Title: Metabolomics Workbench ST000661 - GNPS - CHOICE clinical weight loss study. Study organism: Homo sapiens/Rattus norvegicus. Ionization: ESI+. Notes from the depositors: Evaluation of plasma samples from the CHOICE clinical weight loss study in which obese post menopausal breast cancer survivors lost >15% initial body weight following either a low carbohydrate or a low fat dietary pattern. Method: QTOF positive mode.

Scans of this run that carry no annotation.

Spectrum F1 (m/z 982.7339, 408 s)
(184.074 22) (491.374 12) (551.524 13) (589.446 12) (615.500 14) (682.483 13) (787.619 36) (788.608 168) (824.605 15) (864.652 15) (928.714 23) (930.737 21) (931.707 24) (946.722 77) (947.688 17) (948.736 64) (964.726 372) (982.733 1000)

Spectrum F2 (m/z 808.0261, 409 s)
(86.098 36) (125.001 188) (166.061 72) (184.073 713) (184.855 101) (184.964 42) (185.072 83) (186.238 36) (502.327 101) (506.356 123) (507.369 63) (524.370 142) (603.530 99) (749.503 36) (786.598 1000) (787.606 31) (790.633 47)

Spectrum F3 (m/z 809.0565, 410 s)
(146.982 139) (184.073 531) (465.236 59) (491.377 68) (493.388 83) (527.362 117) (603.532 276) (625.520 842) (625.558 153) (749.506 1000) (773.651 171) (806.037 155)

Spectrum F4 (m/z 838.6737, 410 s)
(124.999 40) (184.073 1000) (185.076 278) (186.079 76) (227.127 61) (521.381 68) (539.394 470) (547.400 130) (565.408 721) (575.503 54) (577.518 696) (627.532 85) (653.550 197) (803.646 45) (820.611 64) (835.999 57)

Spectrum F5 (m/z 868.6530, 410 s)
(184.073 150) (599.506 35) (603.533 100) (810.601 862) (850.657 91) (868.646 1000)

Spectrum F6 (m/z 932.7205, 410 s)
(275.199 18) (293.212 220) (587.467 50) (603.460 49) (605.479 365) (627.457 33) (643.458 35) (659.452 293) (775.576 26) (797.604 16) (863.682 57) (879.665 31) (881.683 31) (897.683 294) (914.711 21) (915.690 68) (929.723 17) (932.719 1000)

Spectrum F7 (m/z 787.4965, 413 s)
(125.000 64) (184.074 1000) (185.076 317) (785.108 124)

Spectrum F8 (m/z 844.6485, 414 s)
(184.075 65) (523.476 31) (529.392 33) (547.367 11) (564.420 19) (573.491 16) (575.505 31) (599.506 36) (601.524 35) (653.542 13) (703.567 72) (784.588 13) (786.600 364) (809.615 33) (826.651 196) (827.628 43) (841.949 12) (844.638 1000)

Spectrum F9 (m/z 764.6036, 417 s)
(387.292 29) (435.349 42) (449.329 59) (473.327 54) (575.505 877) (579.538 62) (603.535 190) (613.487 36) (711.550 30) (713.576 36) (729.571 87) (746.594 442) (764.603 1000)

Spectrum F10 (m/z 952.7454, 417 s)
(277.218 42) (467.375 74) (507.404 42) (573.487 47) (589.483 135) (611.467 61) (627.464 69) (743.583 73) (753.604 63) (759.579 45) (767.617 48) (783.614 67) (849.697 64) (865.688 40) (867.707 186) (883.703 73) (934.735 177) (952.745 1000)

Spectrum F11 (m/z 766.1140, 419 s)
(362.277 56) (469.363 129) (483.360 98) (491.387 132) (575.502 214) (575.546 142) (576.504 1000) (625.512 37) (730.579 120) (747.595 730) (748.612 162)

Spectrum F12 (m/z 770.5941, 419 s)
(341.306 42) (342.310 47) (627.535 105) (628.539 132) (629.544 1000)

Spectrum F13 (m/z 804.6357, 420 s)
(184.074 53) (227.127 22) (277.218 16) (505.354 57) (507.369 86) (531.368 25) (533.383 25) (573.492 38) (575.502 64) (599.503 53) (605.549 45) (619.568 56) (746.607 99) (768.610 17) (769.599 133) (786.613 68) (787.606 126) (804.624 1000)

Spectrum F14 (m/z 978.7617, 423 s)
(493.391 118) (533.422 64) (599.503 75) (611.468 88) (615.500 212) (627.464 90) (631.494 65) (769.598 108) (779.620 110) (785.592 80) (793.635 74) (809.632 101) (875.715 103) (891.710 65) (893.725 291) (909.720 116) (960.751 276) (978.761 1000)

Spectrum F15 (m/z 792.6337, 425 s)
(477.359 76) (495.367 33) (501.358 88) (512.393 24) (547.402 38) (547.476 42) (575.505 114) (599.508 33) (601.521 38) (603.531 49) (607.558 69) (651.532 51) (730.600 24) (739.582 25) (757.601 140) (774.622 477) (775.632 27) (792.629 1000)

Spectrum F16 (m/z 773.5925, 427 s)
(184.074 1000) (185.077 124) (277.219 68) (285.243 48) (439.345 54) (453.350 69) (471.350 77) (479.376 137) (527.376 151) (545.384 533) (561.453 94) (575.556 93) (593.570 59) (631.562 51) (632.559 175) (737.569 100) (755.585 996) (771.150 46)

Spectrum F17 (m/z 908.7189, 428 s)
(261.223 66) (277.218 71) (285.244 66) (439.344 257) (479.374 76) (489.358 91) (505.354 79) (529.389 73) (545.457 196) (561.452 176) (611.468 122) (739.589 133) (821.667 85) (823.682 274) (839.676 277) (872.696 66) (890.705 86) (908.718 1000)

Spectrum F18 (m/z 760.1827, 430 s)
(125.001 50) (184.074 1000) (339.291 35) (355.075 56) (371.102 43) (618.554 44) (741.630 52)

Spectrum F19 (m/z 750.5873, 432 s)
(292.302 24) (313.277 47) (337.272 43) (339.293 120) (361.271 49) (390.280 59) (435.312 143) (453.313 35) (459.309 224) (477.318 56) (575.502 528) (587.540 25) (609.524 32) (697.540 34) (707.499 41) (715.553 172) (733.592 21) (750.586 1000)

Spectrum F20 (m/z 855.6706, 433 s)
(125.001 26) (184.074 110) (277.217 15) (399.323 26) (439.345 19) (495.439 23) (496.446 28) (524.369 25) (561.453 42) (575.506 16) (576.502 16) (627.464 63) (683.560 19) (715.559 15) (786.632 19) (788.614 127) (837.656 92) (855.667 1000)

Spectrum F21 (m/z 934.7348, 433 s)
(277.216 69) (293.211 66) (465.358 172) (489.357 77) (505.374 109) (571.472 135) (587.467 131) (589.483 95) (605.477 105) (611.465 82) (627.462 113) (643.456 69) (765.602 102) (847.681 68) (849.697 198) (865.692 278) (883.701 75) (934.733 1000)

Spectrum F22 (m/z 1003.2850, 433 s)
(343.014 33) (355.070 53) (356.069 51) (357.068 84) (358.069 61) (371.103 40) (372.104 44) (373.102 69) (374.100 40) (430.091 32) (431.092 56) (432.089 48) (446.121 27) (447.121 51) (448.117 32) (506.103 31) (968.249 108) (1003.286 1000)

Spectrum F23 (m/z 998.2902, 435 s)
(147.065 15) (223.065 23) (267.000 47) (281.052 95) (297.083 19) (341.019 129) (355.072 334) (371.103 291) (415.034 17) (429.088 270) (445.123 178) (503.109 98) (519.140 31) (725.155 14) (741.198 14) (963.253 146) (980.735 16) (998.291 1000)

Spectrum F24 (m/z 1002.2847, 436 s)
(343.020 41) (355.071 90) (356.070 70) (357.070 143) (371.101 72) (372.104 62) (373.102 84) (374.104 45) (429.086 36) (430.093 50) (431.085 86) (445.118 38) (447.121 77) (448.122 36) (505.111 42) (967.251 186) (983.763 54) (1002.286 1000)

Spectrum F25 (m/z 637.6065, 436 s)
(264.241 32) (337.273 251) (338.278 583) (339.281 706) (340.283 378) (341.297 50) (600.507 66) (601.509 46) (602.514 1000) (619.517 32) (620.524 998)

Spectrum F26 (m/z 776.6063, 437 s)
(184.073 178) (294.320 12) (337.272 11) (339.293 19) (361.275 14) (385.278 16) (392.292 18) (459.312 61) (461.327 43) (477.320 12) (505.362 11) (577.518 13) (599.509 15) (601.518 159) (741.570 55) (758.592 11) (759.577 15) (776.613 1000)

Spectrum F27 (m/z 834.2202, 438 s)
(207.032 26) (223.064 70) (267.000 103) (281.052 154) (297.085 39) (299.063 19) (341.019 196) (355.071 563) (371.102 541) (429.089 270) (445.119 337) (447.101 28) (503.108 24) (519.142 17) (834.221 1000)

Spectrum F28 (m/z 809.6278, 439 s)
(437.341 11) (455.353 17) (473.362 19) (510.386 8) (511.378 18) (527.374 15) (528.378 8) (529.390 113) (536.365 7) (547.403 14) (597.491 11) (602.526 8) (668.573 10) (774.623 8) (779.615 9) (781.637 10) (791.619 216) (809.629 1000)

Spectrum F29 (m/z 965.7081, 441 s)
(548.476 12) (653.475 14) (707.487 14) (712.488 11) (725.499 42) (737.497 23) (764.594 44) (795.576 24) (796.582 14) (807.577 12) (825.585 17) (847.607 12) (859.607 47) (875.717 17) (877.618 168) (929.686 22) (947.696 119) (965.709 1000)

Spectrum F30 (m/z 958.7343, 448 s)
(337.275 17) (491.375 22) (559.399 16) (573.488 110) (575.503 18) (585.419 15) (599.505 152) (609.450 47) (627.464 97) (643.457 19) (871.685 16) (889.696 122) (905.685 15) (907.704 85) (923.701 32) (940.716 46) (941.706 67) (958.735 1000)

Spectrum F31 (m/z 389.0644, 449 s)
(116.969 349) (134.979 52) (195.036 1000) (371.055 140) (389.064 48)

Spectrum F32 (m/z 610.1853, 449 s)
(73.050 38) (147.066 59) (221.085 230) (267.000 248) (281.052 260) (326.967 58) (355.071 1000) (371.101 40) (400.986 160) (415.037 103) (489.055 55) (577.124 62) (610.185 710)

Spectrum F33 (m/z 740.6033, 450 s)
(313.275 123) (337.275 45) (339.297 15) (443.336 32) (449.327 39) (467.337 94) (467.370 14) (469.365 14) (481.393 15) (551.506 268) (575.502 118) (577.517 36) (599.504 44) (603.521 28) (705.565 34) (722.587 18) (723.583 16) (740.597 1000)

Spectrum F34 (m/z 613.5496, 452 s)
(221.085 117) (267.999 134) (268.998 147) (282.053 115) (283.049 136) (313.272 134) (314.277 287) (315.280 237) (316.282 114) (338.278 215) (339.281 236) (340.284 172) (355.070 211) (356.071 487) (357.069 586) (358.070 593) (578.513 1000) (613.546 387)

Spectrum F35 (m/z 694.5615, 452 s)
(263.240 41) (397.296 316) (421.295 403) (549.497 34) (575.503 1000) (579.534 79) (694.562 999)

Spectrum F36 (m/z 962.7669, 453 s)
(491.373 167) (493.389 186) (529.389 247) (533.420 315) (545.385 313) (599.503 381) (611.467 202) (615.498 386) (779.619 132) (793.635 402) (809.629 214) (811.644 187) (875.712 190) (877.728 578) (893.723 547) (926.745 152) (944.755 172) (962.765 1000)

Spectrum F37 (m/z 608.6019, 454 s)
(264.269 126) (311.260 112) (313.272 96) (327.079 157) (337.273 69) (384.148 239) (439.198 177) (439.219 57) (440.206 237) (495.263 189) (496.273 1000) (551.327 89) (552.331 734) (573.470 65) (573.500 65) (575.496 104) (590.486 185) (590.618 79)

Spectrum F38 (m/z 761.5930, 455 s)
(184.074 67) (259.207 17) (277.218 91) (353.234 25) (435.274 33) (437.362 16) (439.201 23) (467.374 331) (487.345 19) (495.265 32) (505.354 348) (519.404 36) (589.484 219) (609.475 18) (620.570 48) (661.506 31) (743.582 98) (761.595 1000)

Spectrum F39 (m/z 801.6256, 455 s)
(184.074 712) (185.077 155) (186.078 57) (277.218 63) (313.274 47) (317.249 48) (453.336 68) (467.375 56) (471.348 78) (507.406 144) (519.371 48) (527.375 212) (545.385 748) (589.484 142) (629.513 60) (765.607 117) (783.614 1000) (799.121 45)

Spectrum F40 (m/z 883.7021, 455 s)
(277.217 13) (313.272 8) (381.317 8) (399.327 55) (455.352 8) (467.372 33) (553.428 7) (589.484 42) (609.453 16) (627.462 107) (645.476 10) (711.592 25) (767.623 9) (769.602 10) (783.617 14) (847.682 12) (865.692 148) (883.703 1000)

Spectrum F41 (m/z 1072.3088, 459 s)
(221.085 24) (223.064 19) (267.000 49) (281.052 121) (297.084 22) (341.019 137) (355.071 427) (371.102 342) (415.038 29) (429.091 266) (445.122 252) (503.109 113) (519.140 45) (577.127 36) (1021.237 18) (1037.273 217) (1072.311 1000)

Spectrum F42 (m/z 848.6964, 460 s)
(184.073 131) (489.361 151) (519.441 862) (531.403 521) (533.421 522) (549.381 159) (575.397 152) (577.521 370) (601.519 637) (603.534 298) (613.483 970) (689.536 351) (701.573 143) (790.630 292) (795.650 489) (813.659 989) (830.685 1000) (831.657 118)

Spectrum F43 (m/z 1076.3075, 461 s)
(341.018 29) (343.017 29) (355.070 71) (356.072 61) (357.068 88) (358.072 31) (371.105 63) (372.101 43) (373.101 70) (429.092 32) (430.091 35) (431.087 59) (445.119 28) (447.122 52) (505.105 31) (601.520 28) (1041.266 110) (1076.304 1000)

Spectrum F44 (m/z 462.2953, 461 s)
(265.255 52) (308.301 187) (429.093 66) (445.118 22) (462.298 1000)

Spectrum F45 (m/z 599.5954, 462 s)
(299.259 187) (300.262 195) (313.276 78) (314.278 72) (317.247 30) (325.276 83) (326.279 74) (339.289 225) (340.294 255) (564.508 1000) (582.519 75)

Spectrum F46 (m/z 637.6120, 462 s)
(337.275 347) (338.279 400) (339.291 384) (340.294 427) (601.520 38) (602.523 1000) (620.533 235)

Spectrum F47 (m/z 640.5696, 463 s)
(248.243 31) (265.272 69) (266.252 43) (337.274 170) (338.280 224) (339.287 274) (340.292 330) (341.294 161) (342.299 169) (343.300 32) (602.520 287) (603.530 85) (604.530 65) (604.592 63) (605.532 1000) (622.602 273) (623.544 160) (640.573 401)

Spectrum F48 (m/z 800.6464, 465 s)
(184.073 63) (264.271 37) (501.359 32) (503.374 977) (599.504 155) (602.587 73) (620.598 80) (765.604 94) (782.650 251) (783.614 348) (800.644 1000)

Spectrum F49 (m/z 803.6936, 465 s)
(491.408 120) (492.415 214) (493.427 116) (503.374 130) (505.384 220) (506.391 173) (507.405 158) (521.383 281) (529.388 167) (547.398 878) (591.499 154) (614.486 261) (631.496 286) (703.568 232) (767.614 107) (768.627 147) (785.629 1000) (786.633 470)

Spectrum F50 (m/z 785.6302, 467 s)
(277.218 39) (491.411 139) (503.372 37) (505.389 92) (529.389 39) (539.445 17) (557.456 20) (575.508 11) (595.474 26) (605.604 19) (613.484 262) (615.498 17) (631.496 12) (671.527 13) (685.541 43) (767.621 251) (783.139 16) (785.630 1000)

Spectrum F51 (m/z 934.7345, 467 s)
(273.187 27) (313.274 23) (503.375 27) (547.472 23) (549.487 84) (573.487 28) (575.505 333) (585.451 33) (603.463 63) (609.454 47) (627.462 102) (823.682 32) (865.693 242) (883.705 155) (899.702 27) (916.715 25) (917.709 63) (934.735 1000)

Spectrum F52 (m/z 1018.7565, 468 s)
(337.275 24) (339.291 20) (477.359 11) (487.345 13) (489.358 12) (567.370 13) (569.385 11) (575.504 115) (577.521 26) (599.505 18) (601.521 247) (719.477 10) (721.493 11) (946.735 13) (983.718 10) (1001.731 26) (1015.515 14) (1018.758 1000)

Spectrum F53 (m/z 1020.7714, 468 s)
(313.274 11) (339.290 27) (437.327 17) (561.380 19) (575.504 110) (576.509 15) (577.519 82) (587.397 12) (601.519 46) (602.524 39) (603.534 155) (721.488 11) (951.727 13) (967.724 19) (985.733 12) (1003.738 17) (1017.540 15) (1020.769 1000)

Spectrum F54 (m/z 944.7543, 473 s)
(277.217 65) (575.504 28) (599.504 56) (601.518 51) (611.468 76) (613.484 46) (615.498 209) (627.462 103) (629.477 53) (645.473 49) (875.711 36) (891.707 53) (892.736 35) (893.724 198) (909.718 182) (926.737 42) (927.727 53) (944.750 1000)

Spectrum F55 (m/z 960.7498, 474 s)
(291.196 25) (337.274 26) (573.484 36) (575.504 298) (599.502 52) (601.520 203) (611.467 27) (627.463 86) (629.478 91) (653.476 51) (837.697 29) (849.697 49) (891.709 172) (907.699 35) (909.720 97) (925.713 59) (943.722 27) (960.750 1000)

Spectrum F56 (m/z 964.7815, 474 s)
(491.373 70) (493.389 190) (507.368 64) (529.389 42) (535.434 50) (545.383 42) (601.519 175) (613.482 74) (615.498 84) (617.514 121) (771.614 49) (795.649 71) (813.660 40) (877.730 71) (879.745 258) (895.738 216) (946.771 107) (964.779 1000)

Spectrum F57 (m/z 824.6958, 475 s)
(277.218 32) (495.443 199) (533.418 161) (561.453 69) (577.519 151) (589.484 138) (603.537 51) (617.520 32) (640.601 83) (641.604 592) (665.534 82) (683.598 33) (764.600 94) (765.598 1000) (771.650 43) (789.664 153) (822.037 31)

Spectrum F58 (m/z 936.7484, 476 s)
(275.202 34) (467.375 39) (491.374 62) (551.503 35) (575.506 286) (576.508 44) (577.516 92) (587.466 53) (603.464 40) (605.477 33) (611.469 63) (629.478 74) (849.698 34) (851.718 38) (867.708 273) (885.717 70) (918.738 55) (936.748 1000)

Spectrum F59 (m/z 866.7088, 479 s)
(184.074 28) (277.218 18) (411.313 15) (491.374 23) (493.392 17) (521.458 219) (533.420 73) (559.437 32) (561.453 26) (587.467 29) (589.484 20) (615.500 108) (631.495 16) (691.551 89) (815.680 88) (831.670 27) (848.681 16) (866.705 1000)

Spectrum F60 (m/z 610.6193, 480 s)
(239.234 50) (263.240 121) (264.260 31) (264.283 42) (281.046 65) (311.265 119) (313.274 668) (337.277 545) (339.302 118) (340.295 77) (355.063 54) (355.086 85) (438.371 54) (575.502 1000) (575.537 46) (593.523 47)
